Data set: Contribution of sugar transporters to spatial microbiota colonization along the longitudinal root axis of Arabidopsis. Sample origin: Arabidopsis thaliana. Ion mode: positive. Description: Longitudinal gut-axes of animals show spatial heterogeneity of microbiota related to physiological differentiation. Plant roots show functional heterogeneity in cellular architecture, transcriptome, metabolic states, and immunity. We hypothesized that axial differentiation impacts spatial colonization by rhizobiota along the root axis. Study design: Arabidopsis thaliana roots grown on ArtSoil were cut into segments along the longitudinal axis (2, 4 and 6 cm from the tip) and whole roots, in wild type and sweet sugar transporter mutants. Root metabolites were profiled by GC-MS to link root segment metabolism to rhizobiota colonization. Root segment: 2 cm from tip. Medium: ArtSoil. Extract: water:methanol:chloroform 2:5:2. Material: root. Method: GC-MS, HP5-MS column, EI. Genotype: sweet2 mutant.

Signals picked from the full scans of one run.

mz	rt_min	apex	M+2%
415.0	22.88	4.9e3	-
343.0	22.88	4.2e3	-
339.0	22.88	2.4e3	-
206.1	22.88	2.4e3	-
280.1	22.88	1.8e3	-
503.1	22.88	1.2e4	-
369.1	22.88	9.4e3	24
267.0	22.88	8.5e3	-
401.0	22.88	4.8e3	-
505.1	22.88	4.6e3	18
265.0	22.88	4.5e3	-
324.9	22.88	4.0e3	-
279.0	22.88	3.2e3	-
205.0	22.88	3.2e3	-
327.9	22.88	2.7e3	-
145.0	22.88	2.4e3	-
399.0	22.88	2.3e3	-
265.9	22.88	1.6e3	-
417.0	22.88	2.0e3	-
284.0	22.88	1.9e3	-
403.0	22.89	2.3e3	-
433.1	22.89	1.7e3	-
97.0	22.91	2.9e3	-
487.2	23.04	3.6e3	24
297.1	23.06	1.0e4	17
97.0	23.18	3.0e3	-
297.1	23.20	3.7e3	-
109.1	23.32	3.8e3	-
203.1	23.32	2.0e3	-
156.9	23.32	1.8e3	-
121.1	23.32	5.2e3	-
189.0	23.32	2.0e3	-
343.3	23.32	1.2e4	12
367.3	23.32	5.7e3	-
95.1	23.32	5.4e3	-
472.4	23.32	5.2e3	12
145.1	23.32	4.7e3	-
81.1	23.32	4.6e3	-
107.0	23.32	4.5e3	-
105.0	23.32	4.0e3	-
161.0	23.32	3.6e3	-
130.0	23.32	3.3e3	-
93.0	23.32	3.0e3	-
143.0	23.32	2.8e3	-
261.2	23.32	2.8e3	17
85.0	23.32	2.5e3	-
123.0	23.32	2.3e3	-
132.0	23.32	1.9e3	-
457.3	23.32	1.9e3	-
137.1	23.32	1.7e3	-
199.0	23.32	1.6e3	-
129.1	23.33	1.3e4	-
382.3	23.33	1.1e4	10
342.2	23.33	3.9e3	-
71.1	23.33	3.6e3	-
160.0	23.33	2.8e3	-
120.0	23.33	2.7e3	-
213.1	23.33	2.5e3	-
173.1	23.33	2.3e3	-
175.0	23.33	2.0e3	-
146.0	23.33	2.0e3	-
151.0	23.33	1.8e3	-
157.1	23.33	1.7e3	-
215.1	23.33	1.6e3	-
111.0	23.33	2.9e3	-
259.2	23.33	1.6e3	-
159.1	23.33	3.6e3	-
158.0	23.33	1.8e3	-
222.0	23.38	1.6e3	-
369.1	23.38	1.8e3	-
295.1	23.38	2.8e3	-
221.1	23.39	6.2e3	-
239.1	23.41	2.3e3	-
204.1	23.41	6.5e3	-
361.1	23.41	2.2e3	-
158.0	23.51	2.1e3	-
139.1	23.52	3.8e3	-
161.0	23.52	3.5e3	-
121.0	23.52	3.1e3	-
83.1	23.52	1.4e4	-
129.1	23.52	1.1e4	-
81.1	23.52	7.2e3	-
159.1	23.52	5.3e3	-
95.1	23.52	4.8e3	-
105.0	23.52	4.1e3	-
107.1	23.52	4.0e3	-
109.1	23.52	3.7e3	-
93.1	23.52	3.6e3	-
213.1	23.52	3.3e3	-
67.0	23.52	3.0e3	-
130.0	23.52	2.8e3	-
123.1	23.52	2.5e3	-
146.1	23.52	2.0e3	-
171.0	23.52	2.0e3	-
271.2	23.52	1.9e3	-
70.0	23.52	1.8e3	-
352.2	23.52	1.6e3	-
255.1	23.52	1.1e4	19
394.3	23.52	7.4e3	11
484.4	23.52	6.1e3	14
